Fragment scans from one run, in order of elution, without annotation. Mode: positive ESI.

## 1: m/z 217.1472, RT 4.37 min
217.1443/100
199.1345/54
125.0964/51
97.1007/27
153.0924/22
107.0849/12
171.1391/11
189.1136/11
171.1028/9
135.0826/8
143.1058/6
93.0672/6
126.1003/5
200.1355/4
98.1023/3
181.1268/3
201.1368/2
149.1010/2
172.1162/2
172.1416/2
127.1056/2
115.0751/2

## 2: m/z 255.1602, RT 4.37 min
255.1590/100
245.0683/74
236.1095/58
209.1221/53
153.1032/44
210.1171/38
152.0609/37
175.0898/37
196.0909/37
245.1037/35
142.0443/34
163.0483/33
165.0902/33
211.1164/32
219.1405/32
237.1524/31
145.1062/29
166.0531/29
239.1856/29
147.0811/28
211.0769/28
231.1062/28

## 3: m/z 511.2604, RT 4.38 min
509.2687/100
295.1524/64
267.1176/46
124.0812/39
167.1011/39
233.1544/39
349.1785/35
296.1539/35
509.3126/34
165.0876/33
239.1266/33
435.1305/32
229.1573/31
248.0788/31
348.1788/31
479.1979/31
177.1155/30
397.0572/30
121.0692/29
221.1115/29
483.6694/27
493.2265/27

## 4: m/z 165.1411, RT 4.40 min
111.1171/100
138.1276/71
165.1399/43
82.0641/19
96.0792/17
119.0369/13
112.1193/12
97.1054/12
150.0781/12
84.9622/11
139.1313/11
104.0589/10
125.9884/10
138.9423/10
141.0782/10
122.1006/9
121.0999/9
148.8508/9
148.1111/8
95.0862/7
120.1403/6
140.0871/6

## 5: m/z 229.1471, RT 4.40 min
187.1215/100
229.1435/44
214.1112/23
212.0630/22
205.0932/21
122.1006/21
175.1508/21
109.0991/20
172.9789/20
217.0449/19
208.1312/19
219.1169/19
205.1288/18
211.0152/18
115.0388/17
109.0689/17
119.0847/17
142.1202/17
175.9731/17
188.1211/17
155.1093/17
95.0823/16

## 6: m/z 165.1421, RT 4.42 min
138.1261/100
111.1167/99
110.0374/55
114.0355/54
93.0689/46
139.1314/46
105.0706/43
156.1520/43
143.9949/42
163.0710/40
82.0672/40
97.0877/39
96.0814/38
123.1010/38
112.1203/35
125.9855/32
139.0783/12
138.1832/12
156.0252/11

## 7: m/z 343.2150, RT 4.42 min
285.1069/100
343.2113/77
95.0512/75
223.1149/73
313.1556/73
245.1253/70
309.1046/69
154.0724/67
249.1908/67
312.1456/62
324.1219/61
164.0561/59
209.1257/58
252.1988/58
278.0804/58
205.0532/57
113.0938/55
167.1061/55
341.2632/55
205.0902/54
237.1889/54
273.0785/54

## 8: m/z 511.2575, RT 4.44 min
267.1170/100
509.3084/78
435.2675/44
509.2293/41
495.2430/40
323.1401/37
213.0786/36
267.1570/36
475.3153/35
282.1643/34
490.3187/34
183.1339/33
339.1327/32
509.3726/32
109.1021/31
167.1066/31
309.1923/31
171.1099/31
214.1054/31
153.0934/30
211.0780/30
509.2730/29

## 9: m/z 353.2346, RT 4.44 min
353.2318/100
351.2159/69
267.0804/23
319.1876/22
319.0862/18
351.1667/18
321.1872/17
167.1037/16
295.1373/16
285.0937/15
107.0847/15
159.1231/15
213.1222/15
315.2407/15
189.1084/14
213.0467/14
343.1873/14
175.1109/14
179.0745/13
332.1868/13
123.0415/13
283.1614/13

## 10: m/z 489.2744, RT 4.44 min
227.1269/100
471.2601/59
301.1624/45
472.2628/41
335.1881/39
245.1388/36
283.1561/29
228.1281/22
284.1502/19
135.1147/17
163.1067/17
473.2674/16
191.1089/16
171.1018/16
454.2531/16
336.1825/15
487.2495/15
471.1807/14
373.2196/13
97.0995/12
340.1046/12
138.9916/12

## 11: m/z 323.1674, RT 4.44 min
323.1632/100
301.1302/20
281.1222/20
107.0546/18
161.0570/18
143.0637/18
314.1497/18
107.0857/18
237.0818/18
183.1439/17
303.1920/17
133.1004/17
195.0944/17
267.1584/17
295.1031/17
117.0691/16
167.1474/16
305.1671/16
277.1508/16
291.1031/16
305.2122/16
153.0884/15

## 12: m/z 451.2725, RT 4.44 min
449.2559/100
351.2173/59
149.0961/42
414.2521/29
440.2255/28
125.0653/27
211.1714/27
213.2152/27
368.1580/26
81.9397/26
444.7144/25
354.2395/25
303.1331/25
293.1780/24
408.2588/24
383.1652/24
209.0769/23
191.1258/23
333.1778/23
393.1842/23
223.0672/23
255.1024/23

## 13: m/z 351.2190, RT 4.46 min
351.2145/100
349.2017/7
93.0767/6
111.0838/5
179.0729/5
261.1455/5
163.1118/5
181.0089/4
251.1256/4
129.1013/4
226.1725/4
305.1751/4
183.0981/4
275.1876/4
329.1505/4
239.1179/4
284.1569/4
144.1130/4
189.9912/4
313.1206/4
332.2025/4
97.0662/4

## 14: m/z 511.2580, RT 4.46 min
511.2534/100
509.3192/21
509.2463/19
484.1466/15
250.1740/14
245.1510/14
435.2550/14
288.1260/14
269.1399/14
293.1732/14
93.0731/14
349.1859/14
385.1672/14
335.2152/13
351.6634/13
249.1426/13
491.2093/13
193.1009/12
215.0441/12
299.1305/12
349.6919/12
324.2870/12

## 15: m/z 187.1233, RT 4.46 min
187.1230/100
125.9951/50
170.0546/50
163.0762/49
163.1245/46
155.0746/44
113.0982/40
160.0583/38
145.1014/37
176.0761/34
163.9638/33
171.0292/25

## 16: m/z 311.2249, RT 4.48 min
311.2227/100
293.2102/94
274.1865/48
81.0736/38
109.1033/37
295.1554/36
107.0889/36
215.0906/36
217.0623/36
255.1180/36
221.0920/34
99.0823/33
173.1280/33
179.1047/33
309.1910/32
290.2070/32
203.0262/31
273.1606/31
121.1020/30
264.1318/30
266.1215/30
300.6742/30

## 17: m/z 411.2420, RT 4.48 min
409.2248/100
149.0984/60
391.2070/52
85.0621/50
125.1096/49
297.1310/49
175.1502/47
388.1724/46
393.6852/46
309.1849/44
374.2388/43
177.0544/42
323.1551/42
127.1122/42
199.0980/42
283.1477/42
231.1770/41
293.1797/40
155.0323/40
389.1768/40
253.1510/39
347.2433/39

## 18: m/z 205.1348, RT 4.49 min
163.0888/100
202.1062/100
193.0975/98
184.0903/84
194.1170/79
144.0651/78
172.0952/76
185.1097/74
135.0359/73
165.1386/73
157.9977/70
169.0463/66
138.0732/63
149.0960/54
169.0179/51
188.1329/49
180.1903/48
138.1235/45
141.0875/39
183.1544/39
167.0443/38
89.0562/28

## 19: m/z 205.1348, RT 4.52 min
205.1341/100
202.1013/51
203.1084/48
182.1111/45
165.0902/44
143.0589/42
163.0686/41
171.1099/40
134.0457/39
154.1046/38
174.0669/37
190.0954/37
194.1039/37
171.0864/36
97.9919/34
183.1492/34
189.1143/34
115.8835/31
178.1234/31
84.9613/30
166.0967/30
127.0248/28

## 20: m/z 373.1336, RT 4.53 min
343.0831/100
329.1023/84
315.0829/71
211.1368/47
327.0634/46
311.0886/43
325.0689/43
295.0657/43
358.1089/42
149.1351/40
181.0117/39
199.1489/39
371.2410/39
123.1144/38
129.0946/38
179.0863/38
189.0488/37
227.1404/37
289.1744/37
211.1021/36
353.2663/36
355.1731/36

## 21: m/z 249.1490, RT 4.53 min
249.1453/100
239.1088/11
228.1072/11
177.0971/11
237.0973/10
193.0015/10
183.0417/9
151.0540/9
173.0105/9
216.1196/9
119.0869/8
223.0052/8
176.0789/8
247.1395/8
146.1029/8
189.1446/8
171.0371/8
189.0461/7
207.1048/7
171.0970/7
179.0677/7
121.1000/6

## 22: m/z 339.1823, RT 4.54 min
339.1797/100
337.1963/43
222.1086/40
171.1048/38
231.0745/36
300.1400/35
305.2629/35
321.1731/35
330.6508/35
241.0978/34
291.2224/34
197.1990/34
232.1255/34
273.1841/32
237.0912/31
163.0750/31
113.0580/30
193.1148/30
305.1777/30
133.0385/30
298.1402/29
137.0697/29

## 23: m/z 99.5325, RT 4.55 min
97.0306/100
88.0263/58
79.0187/56
94.0334/47
74.9713/43
74.9368/38

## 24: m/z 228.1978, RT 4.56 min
228.1945/100
95.0884/30
175.1473/21
135.1148/16
105.0739/15
211.1700/15
127.1146/15
193.1624/14
123.0835/14
216.1186/14
222.0166/14
156.9615/14
206.9329/13
214.1026/13
191.1039/13
138.0641/13
218.0872/13
165.1696/12
96.0903/12
139.1113/12
128.9657/12
165.0545/12

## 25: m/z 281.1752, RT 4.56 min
281.1722/100
127.1079/44
153.0590/43
263.1660/41
257.1505/39
247.2458/37
279.1671/37
217.1184/37
223.0943/36
260.1496/36
196.1133/34
98.9854/34
142.9781/34
153.0984/34
246.1362/34
262.1242/34
263.1241/33
263.2015/30
171.0579/29
129.9939/28
258.1216/27
137.0953/27

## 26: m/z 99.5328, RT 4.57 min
79.0193/100
88.0224/86
98.0077/71
97.8600/8

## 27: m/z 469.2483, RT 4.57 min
469.2418/100
467.2234/22
467.2595/19
211.0933/9
466.2956/8
319.1040/7
165.1183/7
281.1360/6
97.1054/6
169.0284/6
411.6961/6
190.9883/6
211.1309/6
255.1183/6
109.0647/5
238.0696/5
420.7340/5
133.1022/5
177.1208/5
393.2645/5
140.0447/5
273.1003/5

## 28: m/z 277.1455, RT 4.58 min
210.0536/100
259.1436/79
134.8812/76
209.1115/73
151.0759/69
163.1144/68
190.9800/65
157.0163/64
218.1547/64
195.0667/62
238.1187/62
259.2290/62
139.1160/61
219.0492/60
230.1556/60
245.0912/60
162.1347/59
227.0578/54
251.0909/52
221.1544/51
141.1278/49
233.0967/48

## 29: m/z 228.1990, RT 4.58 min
193.1562/100
147.1246/86
109.1047/79
151.1102/73
206.0806/70
141.0073/67
212.2167/67
95.0852/66
97.1026/65
175.1509/64
129.0923/61
211.1251/61
187.0700/59
210.1719/58
211.1680/58
136.1183/57
168.0492/56
167.1422/55
105.0719/54
219.0669/54
123.1232/52
209.1575/51

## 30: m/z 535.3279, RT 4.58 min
533.3076/100
447.2740/28
393.2117/27
289.2148/26
351.2194/25
353.1840/25
291.1591/25
333.1977/25
532.2569/24
370.2804/22
137.0579/19
377.1903/19
309.1411/18
305.1497/18
472.3305/18
371.6757/18
123.0459/17
125.0997/17
333.1669/17
459.7596/17
277.1816/17
515.3257/17

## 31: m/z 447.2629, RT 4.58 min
245.1398/100
429.2498/91
227.1297/81
259.1544/71
241.1465/59
240.2301/55
171.1040/50
133.0667/47
337.1821/46
411.2354/44
427.2370/38
431.2376/35
239.1290/35
445.2704/35
121.1013/33
125.0990/32
133.1050/29
129.0606/29
275.1249/29
351.1747/29
173.1387/28
190.1119/28

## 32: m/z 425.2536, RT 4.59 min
425.2494/100
240.2320/60
423.2392/41
183.1008/39
241.2355/30
423.2841/24
423.2155/24
391.2530/21
281.1856/20
207.1705/19
387.1736/19
193.0511/19
297.1340/19
387.1109/19
211.1164/18
387.2230/18
142.0490/18
211.1656/17
236.0900/17
407.2323/17
95.0862/17
296.1400/17

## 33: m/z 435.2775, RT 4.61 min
435.2715/100
433.2563/17
319.1840/11
417.2607/8
433.2166/7
133.1004/7
428.1924/7
391.2137/7
225.1131/6
227.1373/6
335.2153/6
137.0929/6
151.0383/6
245.1349/6
170.0391/6
91.0583/5
400.2720/5
143.1078/5
261.1102/5
291.1541/5
335.1866/5
360.1147/5

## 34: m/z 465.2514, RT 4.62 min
465.2535/100
463.2697/68
463.2433/58
249.1116/46
447.2756/38
413.2321/34
229.0640/31
447.3238/26
123.0393/26
233.1180/25
255.1852/24
299.1512/24
351.2206/24
386.1992/23
451.3112/23
159.1206/23
183.1386/23
259.1714/23
388.2749/23
392.8333/23
171.1152/23
181.0519/23

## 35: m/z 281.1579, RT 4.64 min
281.1550/100
211.0741/71
133.0650/54
225.0939/31
147.0804/28
212.0771/28
187.1079/26
121.0634/24
179.0890/23
263.1649/19
261.1437/19
204.0771/18
199.0754/17
168.0880/16
267.0839/16
175.1142/15
213.0919/15
181.0894/15
244.9231/15
263.1031/14
257.1171/14
191.0874/14

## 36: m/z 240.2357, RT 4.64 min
240.2341/100
219.1142/22
116.0401/20
95.0877/20
218.1313/20
121.1065/20
139.1137/19
230.1135/18
97.0702/17
105.0311/16
187.1491/16
221.1161/15
153.1304/15
163.0840/15
138.0407/15
89.0601/14
133.0982/13
147.1150/13
169.0544/12
155.1293/12
222.0670/12
111.1196/12

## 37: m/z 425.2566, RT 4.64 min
425.2543/100
423.2434/44
143.1043/30
226.2056/21
404.1837/19
83.0497/17
311.2291/17
324.0973/17
275.1845/17
362.1382/17
265.1748/16
312.1496/16
205.0563/16
409.1788/16
237.1218/15
107.0807/15
165.0238/15
307.2010/15
135.1117/15
391.2572/15
302.1086/14
249.1836/14

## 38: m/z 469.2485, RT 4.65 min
469.2426/100
467.2227/9
467.2592/8
467.2978/7
291.1935/6
111.0818/6
137.1032/5
227.1294/5
193.0955/5
157.1112/5
283.1147/4
401.8265/4
131.0876/4
133.1014/4
241.1102/4
422.2133/4
453.1906/4
279.1638/4
293.1612/4
285.1309/4
467.7161/4
215.1230/4

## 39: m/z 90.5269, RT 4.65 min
79.0195/100
90.5261/87
88.0242/68
79.5169/39
88.0038/39
87.8397/24

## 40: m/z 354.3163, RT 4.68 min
320.2598/100
354.3114/91
321.2631/41
279.1636/41
123.0415/40
149.1330/35
259.2418/35
311.3074/34
228.1311/33
334.1666/32
189.1308/32
249.0735/32
151.1517/31
169.1008/31
352.6718/31
215.0849/30
238.0941/30
109.1042/29
303.2251/29
181.1053/28
250.2118/28
261.2291/28

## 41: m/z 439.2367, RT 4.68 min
439.2339/100
437.2574/38
211.0954/20
285.1037/17
155.1068/17
363.1308/17
179.1049/16
232.1041/16
253.0942/16
393.4250/15
125.0608/15
257.1887/15
191.0515/14
417.1615/14
135.0731/14
235.0942/14
251.1193/14
437.2033/14
159.0452/14
119.0847/13
182.1541/13
217.1241/13

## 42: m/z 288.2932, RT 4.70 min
288.2891/100
271.1968/12
106.0880/10
165.0494/6
95.0887/6
237.1157/6
269.1009/6
99.0825/5
107.0477/5
137.0580/5
277.1622/5
120.0401/5
191.0681/5
127.0787/5
240.1346/5
251.1387/5
268.1354/5
227.1164/4
105.0719/4
113.0601/4
264.1193/4
277.1158/4

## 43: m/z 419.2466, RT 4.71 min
419.2423/100
227.1270/26
400.2321/16
191.0723/13
399.2349/13
233.1183/12
109.1022/12
323.3130/11
125.0564/11
284.2141/11
319.1397/10
244.0953/10
177.1315/10
229.1462/10
417.1712/10
225.0009/9
255.2138/9
275.1382/9
99.0766/9
247.1364/9
395.1680/9
181.0921/9

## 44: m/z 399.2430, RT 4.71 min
399.2408/100
397.2222/70
381.7030/57
244.1326/54
227.1282/53
351.1448/52
81.0325/51
325.1873/51
185.1289/50
175.1151/49
381.2676/47
115.0325/46
381.2210/46
305.1881/44
363.1804/44
99.0409/43
137.0953/43
167.0703/43
165.0928/43
173.1204/43
212.2139/43
129.0516/42

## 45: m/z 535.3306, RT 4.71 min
535.3237/100
533.3173/35
309.1738/17
184.0753/17
151.1127/16
335.1815/16
387.2417/15
137.0611/14
307.1068/13
291.1678/13
395.2115/13
419.2254/13
461.2413/13
333.1688/12
370.2384/12
518.3246/12
313.1666/12
517.3212/12
161.0950/12
155.1094/11
225.1143/11
371.2884/11

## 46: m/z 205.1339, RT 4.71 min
205.1320/100
194.0921/30
195.1112/29
111.1363/25
202.1031/24
118.9653/24
192.0791/24
167.0394/23
187.9313/23
195.8040/23
164.0562/22
187.0238/17
201.0407/15

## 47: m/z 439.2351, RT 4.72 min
439.2319/100
437.2551/21
332.1217/12
320.2215/12
410.1270/12
190.0900/11
302.2227/11
203.0435/11
436.7180/10
163.1322/10
414.1673/10
182.0924/10
239.1187/10
111.0818/10
290.1600/10
364.2051/10
395.2322/10
316.0753/9
100.0436/9
135.0801/9
287.0495/9
258.1408/9

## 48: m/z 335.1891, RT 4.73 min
333.1972/100
327.1354/44
265.1553/39
273.2410/38
328.1837/36
253.0975/36
301.0924/35
306.1658/34
205.1076/34
109.0668/33
249.0611/32
249.1396/32
296.1127/32
213.0962/32
295.0896/31
312.1320/31
324.1617/30
209.1173/29
245.0673/29
247.1270/29
162.0031/29
195.1057/29

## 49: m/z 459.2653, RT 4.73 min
253.1427/100
441.2503/63
133.0993/52
235.1340/45
439.2372/43
245.1359/40
457.2378/39
121.0671/31
443.2693/31
209.1288/31
406.2990/29
423.2375/29
191.1094/29
227.1644/28
442.3214/27
457.3355/27
307.1242/27
229.0851/26
239.1580/25
251.0595/25
384.2111/25
451.2521/25

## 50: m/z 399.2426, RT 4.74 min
397.1933/100
264.1516/84
245.1536/82
219.1053/80
245.1162/80
379.2305/80
129.0923/77
183.9987/76
261.1392/75
354.1161/74
359.2542/74
332.1543/72
119.0782/71
227.1276/71
195.1752/70
242.1496/70
239.1303/69
379.2845/69
189.1336/65
361.2032/65
101.0574/64
165.1414/64

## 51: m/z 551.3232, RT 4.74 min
549.3794/100
549.3337/77
549.3073/63
249.1157/43
548.3704/31
344.1577/28
163.1195/27
234.2589/25
435.2345/24
363.1576/23
387.6673/23
477.2657/22
124.0547/22
412.3022/22
183.1124/21
239.0595/21
255.1311/20
548.3339/20
340.1929/20
123.0778/19
319.1717/19
363.1980/19

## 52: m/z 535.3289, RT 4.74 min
533.3043/100
535.3251/88
227.0564/39
245.1318/39
419.2447/39
475.2530/35
125.0987/27
193.1259/26
347.2041/24
251.1243/24
252.1296/23
338.0269/23
409.2246/23
456.2588/23
143.0709/23
183.1021/23
317.1448/23
473.3358/23
339.1842/22
136.1207/22
319.1591/22
467.2235/22

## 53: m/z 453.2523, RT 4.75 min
453.2472/100
451.2681/32
451.2344/29
451.3033/26
451.2478/15
265.1394/14
209.1204/14
97.0348/12
227.1431/11
101.0633/11
196.7797/11
235.1764/10
203.1823/10
249.1047/10
388.2195/10
241.1037/10
142.0893/10
336.1447/10
379.1406/10
121.1020/9
123.0389/9
209.1631/9

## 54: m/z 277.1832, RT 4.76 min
255.1040/100
246.1015/98
125.0607/90
242.1400/90
131.0943/88
211.0700/86
248.1176/86
247.8185/85
243.1010/82
253.1511/82
214.0819/74
220.0989/70
133.1026/64
188.0675/64
139.1206/63
255.2389/63
259.1423/63
265.0902/63
147.0786/62
145.0054/61
181.0168/61
123.1165/59

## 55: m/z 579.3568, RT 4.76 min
577.3372/100
267.1518/19
461.2434/17
568.7988/16
395.2405/15
561.3286/15
463.2614/15
351.2117/15
363.2131/15
205.0927/14
464.2852/14
419.2472/14
277.1394/14
141.0970/13
344.6633/13
429.2221/13
117.0691/13
559.3241/13
221.1128/13
187.1080/12
397.1877/12
231.1136/12

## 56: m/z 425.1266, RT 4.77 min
425.1214/100
395.0732/34
396.0783/12
423.2526/9
410.0927/8
81.0700/5
417.0432/4
409.2595/4
389.1375/4
251.0717/4
309.1710/4
390.2808/4
260.1010/4
329.1465/4
139.1158/4
409.2119/4
239.0991/3
336.1665/3
113.0705/3
143.1135/3
415.1635/3
109.0999/3

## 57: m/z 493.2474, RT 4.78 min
493.2450/100
491.2620/38
491.2119/25
425.1154/24
305.1354/23
491.2992/20
119.0917/20
249.1497/19
250.1121/18
374.2042/18
477.3606/18
196.1464/17
191.1064/17
261.1516/17
143.1088/16
163.1091/16
97.1033/16
124.0878/16
372.1895/16
395.1476/16
478.1872/16
482.2431/16

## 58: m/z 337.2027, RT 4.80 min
337.2000/100
335.1790/25
209.1184/14
107.0867/13
226.1155/13
208.9675/13
150.0624/12
167.0316/12
215.1812/12
210.1026/12
318.1589/12
301.1784/11
323.1231/11
193.1534/11
248.2355/11
225.0812/11
109.1083/10
184.1039/10
271.1646/10
308.1362/10
185.1044/10
188.1221/10

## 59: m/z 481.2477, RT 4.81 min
481.2422/100
479.2871/16
479.2589/15
463.2567/14
479.2254/13
300.1501/12
479.3163/12
131.0875/11
344.6560/10
267.1258/10
273.1740/10
479.2175/10
321.2334/10
281.1282/10
303.1954/9
217.0976/9
445.2390/9
445.2987/9
280.1319/9
367.1161/9
361.2672/9
461.3183/9

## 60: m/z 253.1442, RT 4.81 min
220.0635/100
235.0971/94
222.1409/93
190.0816/92
208.0996/89
196.0629/87
239.1393/85
177.1340/82
152.9456/79
107.0806/76
200.0991/76
239.8045/76
244.1386/76
165.0901/75
195.1444/75
187.1516/74
163.1089/68
111.0817/67
173.0155/65
222.0668/64
224.0910/62
133.1026/61

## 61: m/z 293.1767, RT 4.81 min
275.1544/100
187.0863/89
199.0645/88
271.0761/86
151.0783/83
109.0688/82
191.0845/82
259.1584/78
263.2433/75
103.0336/74
123.0745/71
176.0945/71
257.1982/71
195.0666/70
204.2077/68
235.0882/68
291.1563/67
216.0667/66
220.1521/66
239.0962/66
241.0698/66
252.9738/66

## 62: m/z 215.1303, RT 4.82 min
105.0554/100
197.1232/14
123.0627/12
200.0822/9
195.1138/8
161.0796/8
211.1357/7
202.1227/7
185.0854/7
106.0604/7
174.0615/7
196.1102/7
92.9960/6
104.0603/6
156.0848/6
97.9919/6
125.9883/6
169.0619/6
190.9716/6
108.0444/6
129.0583/6
178.1684/6

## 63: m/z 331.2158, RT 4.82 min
171.1043/100
315.2027/67
189.1097/64
313.2012/60
125.0932/50
183.1303/42
173.1210/36
155.1067/35
257.0577/35
120.0966/33
139.1088/33
181.0865/33
99.0824/32
232.0888/32
249.1896/32
123.0855/31
295.2363/31
311.1584/31
318.1482/31
137.0577/30
167.0737/30
172.1109/30

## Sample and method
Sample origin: Homo sapiens
Acquired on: maXis
Method: maXis Impact, ESI positive
Time: 4 months after first collection (Time2)
Material: phone surface swab
Extract: ethanol-water (1:1)
Title: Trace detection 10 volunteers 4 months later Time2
